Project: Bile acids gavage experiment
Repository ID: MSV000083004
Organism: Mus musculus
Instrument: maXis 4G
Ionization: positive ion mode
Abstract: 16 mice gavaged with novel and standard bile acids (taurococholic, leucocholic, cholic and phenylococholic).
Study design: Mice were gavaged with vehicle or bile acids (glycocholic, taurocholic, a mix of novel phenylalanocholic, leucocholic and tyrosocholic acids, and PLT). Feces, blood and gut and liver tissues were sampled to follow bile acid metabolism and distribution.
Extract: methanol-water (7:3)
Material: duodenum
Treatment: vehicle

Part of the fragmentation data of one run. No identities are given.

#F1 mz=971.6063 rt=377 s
#1 104.1091:8
#2 119.0449:5
#3 184.0717:56
#4 185.0812:5
#5 260.1571:8
#6 302.1061:7
#7 361.2752:12
#8 392.1685:6
#9 400.2290:5
#10 476.3163:7
#11 494.3211:100
#12 495.3463:5
#13 496.3362:5
#14 497.3319:5
#15 502.2494:5
#16 503.3035:6
#17 520.3373:42
#18 521.3492:7
#19 542.3220:38
#20 543.3234:10

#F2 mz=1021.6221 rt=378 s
#1 184.0727:42
#2 185.0765:3
#3 520.3379:100
#4 521.3407:27
#5 522.3441:5
#6 542.3221:3

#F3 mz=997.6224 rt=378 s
#1 184.0729:69
#2 185.0751:4
#3 361.2737:2
#4 482.3218:17
#5 494.3162:3
#6 520.3391:100
#7 521.3438:27
#8 522.3434:4

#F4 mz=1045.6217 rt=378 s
#1 184.0729:51
#2 185.0774:4
#3 520.3377:100
#4 521.3416:39
#5 522.3442:12
#6 542.3219:18
#7 543.3258:6
#8 544.3361:12
#9 545.3395:4
#10 1041.6812:6
#11 1042.6841:2

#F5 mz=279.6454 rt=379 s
#1 86.0996:9
#2 104.1099:23
#3 109.0928:6
#4 112.9939:8
#5 115.9778:8
#6 117.0727:6
#7 125.0002:34
#8 125.9989:7
#9 129.0671:5
#10 131.0017:6
#11 131.0625:6
#12 136.0622:5
#13 139.0304:6
#14 143.0889:7
#15 146.9927:6
#16 149.0208:6
#17 154.9434:11
#18 169.9234:6
#19 172.9508:10
#20 181.0282:16
#21 184.0745:100
#22 189.9554:5
#23 190.9611:7
#24 198.9652:7
#25 201.9369:5
#26 215.0399:5
#27 216.9794:32
#28 219.9848:8
#29 228.9840:7
#30 238.2483:6
#31 240.0965:22
#32 248.9552:6
#33 249.9708:6
#34 252.2598:6
#35 259.9594:6
#36 273.2455:5

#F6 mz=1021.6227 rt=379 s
#1 184.0727:89
#2 185.0724:6
#3 482.3188:4
#4 520.3367:62
#5 521.3419:17
#6 522.3389:3
#7 542.3197:11
#8 543.3204:3
#9 544.3367:100
#10 545.3408:28
#11 546.3453:5

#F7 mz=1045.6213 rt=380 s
#1 184.0725:100
#2 185.0752:9
#3 507.2468:2
#4 520.3377:54
#5 521.3386:23
#6 522.3425:7
#7 542.3163:9
#8 543.3242:4
#9 544.3365:88
#10 545.3409:28
#11 546.3427:3
#12 566.3204:27
#13 567.3238:8
#14 568.3366:34
#15 569.3403:12
#16 570.3444:3
#17 1041.6818:3

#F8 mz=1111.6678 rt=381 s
#1 184.0728:100
#2 185.0786:6
#3 198.0874:2
#4 361.2686:3
#5 478.2982:4
#6 483.2450:2
#7 507.2478:5
#8 520.3419:4
#9 542.3249:7
#10 544.3380:65
#11 545.3389:18
#12 546.3461:3
#13 558.3680:2
#14 566.3209:44
#15 567.3225:13
#16 568.2763:4
#17 568.3385:63
#18 569.3416:25
#19 570.3380:4
#20 580.3103:3
#21 582.3512:2
#22 590.3174:10
#23 591.3235:5
#24 634.3341:7
#25 638.3204:4
#26 1109.6522:11
#27 1111.6802:27

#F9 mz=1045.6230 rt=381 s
#1 184.0728:68
#2 185.0774:4
#3 507.2422:3
#4 520.3375:10
#5 521.3428:5
#6 542.3222:4
#7 544.3368:31
#8 545.3423:9
#9 566.3176:32
#10 567.3220:8
#11 568.3371:100
#12 569.3416:31
#13 570.3437:7

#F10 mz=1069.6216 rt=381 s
#1 86.1000:3
#2 104.1085:5
#3 136.0725:2
#4 140.0704:2
#5 184.0721:100
#6 185.0765:9
#7 478.2850:7
#8 479.2971:2
#9 484.2486:2
#10 504.3061:2
#11 520.3389:12
#12 521.3358:7
#13 522.3362:5
#14 531.2491:5
#15 542.3209:11
#16 543.3217:4
#17 544.3378:96
#18 545.3396:34
#19 546.3429:9
#20 559.3566:2
#21 566.3205:27
#22 566.4230:2
#23 567.2662:3
#24 567.3232:11
#25 568.3385:67
#26 569.2905:3
#27 569.3353:24
#28 570.2987:2
#29 570.3459:3
#30 590.3170:44
#31 591.3238:14
#32 592.3240:4
#33 638.3192:4
#34 1065.6664:3
#35 1066.6674:5
#36 1067.6018:2

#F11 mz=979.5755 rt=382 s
#1 216.0642:4
#2 330.2747:2
#3 337.2693:20
#4 338.2734:4
#5 361.2708:22
#6 362.2755:5
#7 460.2798:13
#8 461.2816:3
#9 478.2904:67
#10 479.2934:19
#11 480.2946:3
#12 484.2789:13
#13 485.2814:4
#14 500.2740:9
#15 501.2781:4
#16 502.2906:100
#17 503.2939:28
#18 504.3002:3
#19 520.3352:3

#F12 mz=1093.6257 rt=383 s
#1 104.1113:6
#2 105.0956:4
#3 105.1104:7
#4 184.0714:53
#5 385.2603:4
#6 478.2877:9
#7 483.2573:8
#8 502.2824:7
#9 502.3347:8
#10 507.2496:5
#11 520.3374:37
#12 521.3430:31
#13 522.3391:10
#14 526.3073:4
#15 532.3054:19
#16 533.3087:6
#17 542.3189:19
#18 543.3228:7
#19 544.3339:12
#20 566.3173:32
#21 567.3201:14
#22 568.3368:100
#23 569.3413:59
#24 570.3503:10
#25 571.3471:8
#26 580.3272:17
#27 590.3071:9
#28 591.3098:4
#29 595.3432:4
#30 598.3336:22
#31 599.3425:5
#32 616.3399:91
#33 617.3398:31
#34 618.3505:8
#35 1089.6880:10
#36 1090.6799:10
